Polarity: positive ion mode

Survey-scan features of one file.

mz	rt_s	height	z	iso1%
142.990	406	4.3e1	-	-
735.300	408	4.4e1	2	91
467.221	409	4.9e1	-	-
219.173	409	4.7e1	-	-
541.161	409	4.6e1	-	-
449.226	409	4.5e1	-	-
735.291	409	4.5e1	2	89
467.230	409	4.4e1	-	-
633.260	410	1.1e2	-	-
634.246	410	4.6e1	-	-
100.959	410	4.1e1	-	-
128.953	410	3.9e1	-	-
209.117	411	8.5e1	-	-
186.974	411	7.2e1	-	-
135.083	411	5.8e1	-	-
449.096	412	8.2e1	-	-
304.980	412	6.9e1	-	-
451.096	412	3.9e1	-	-
306.976	412	3.7e1	-	-
142.993	412	4.9e1	-	-
137.966	413	7.7e1	-	-
119.086	413	5.0e1	-	-
370.030	413	4.1e1	-	-
140.991	415	9.4e1	-	-
186.979	416	8.1e1	-	-
119.959	417	3.8e1	-	-
140.953	418	9.4e1	-	-
142.991	418	4.1e1	-	-
147.935	421	8.6e1	-	-
219.174	421	4.4e1	-	-
149.933	422	8.3e1	-	-
579.167	423	6.7e1	-	-
140.992	425	1.1e2	-	-
615.286	427	1.5e2	1	46
149.935	428	6.8e1	-	-
125.968	428	5.9e1	-	-
177.055	428	5.5e1	-	-
140.995	431	9.5e1	-	-
186.980	431	9.0e1	-	-
928.354	432	3.8e1	1	55
209.118	433	1.3e2	1	15
135.082	433	8.1e1	-	-
141.957	436	4.9e1	-	-
138.980	437	1.4e2	-	-
226.180	439	7.6e1	1	21
182.962	439	6.5e1	-	-
186.983	439	6.9e1	-	-
364.018	440	4.1e1	-	-
435.118	440	1.3e2	-	-
322.992	440	9.3e1	-	-
324.989	440	3.9e1	-	-
437.114	441	5.4e1	-	-
149.025	441	4.2e1	-	-
140.953	441	9.4e1	-	-
101.967	443	8.4e1	-	-
100.960	445	3.6e1	-	-
186.978	445	8.0e1	-	-
222.183	448	4.2e1	-	-
149.934	448	8.5e1	-	-
278.248	448	7.4e1	-	-
186.982	449	7.0e1	-	-
140.954	450	1.1e2	-	-
661.260	450	7.2e1	-	-
286.962	451	6.9e1	-	-
571.256	451	5.8e1	-	-
140.996	452	8.1e1	-	-
100.959	453	3.9e1	-	-
125.967	453	7.0e1	-	-
154.968	454	6.8e1	-	-
846.346	454	1.1e2	-	-
846.336	455	1.2e2	-	-
879.349	456	5.7e1	1	57
227.126	457	7.9e1	-	-
847.347	457	7.8e1	-	-
114.959	459	5.5e1	-	-
271.077	459	3.8e1	-	-
141.958	459	5.5e1	-	-
879.335	459	3.6e1	-	-
158.964	460	7.7e1	-	-
541.163	460	4.6e1	1	29
142.992	461	4.2e1	-	-
313.202	461	3.9e1	-	-
186.976	463	6.5e1	-	-
139.991	464	6.2e1	-	-
111.521	465	4.2e1	-	-
182.964	465	6.9e1	-	-
140.994	467	1.3e2	-	-
128.953	467	3.9e1	-	-
158.964	469	8.9e1	-	-
116.968	469	3.8e1	-	-
114.958	469	3.7e1	-	-
186.979	470	8.3e1	-	-
178.992	472	5.4e1	-	-
142.988	472	4.5e1	-	-
186.984	477	6.9e1	-	-
113.965	477	5.7e1	-	-
178.991	477	5.1e1	-	-
139.989	479	8.0e1	-	-
141.962	480	5.3e1	-	-
100.962	480	4.8e1	-	-
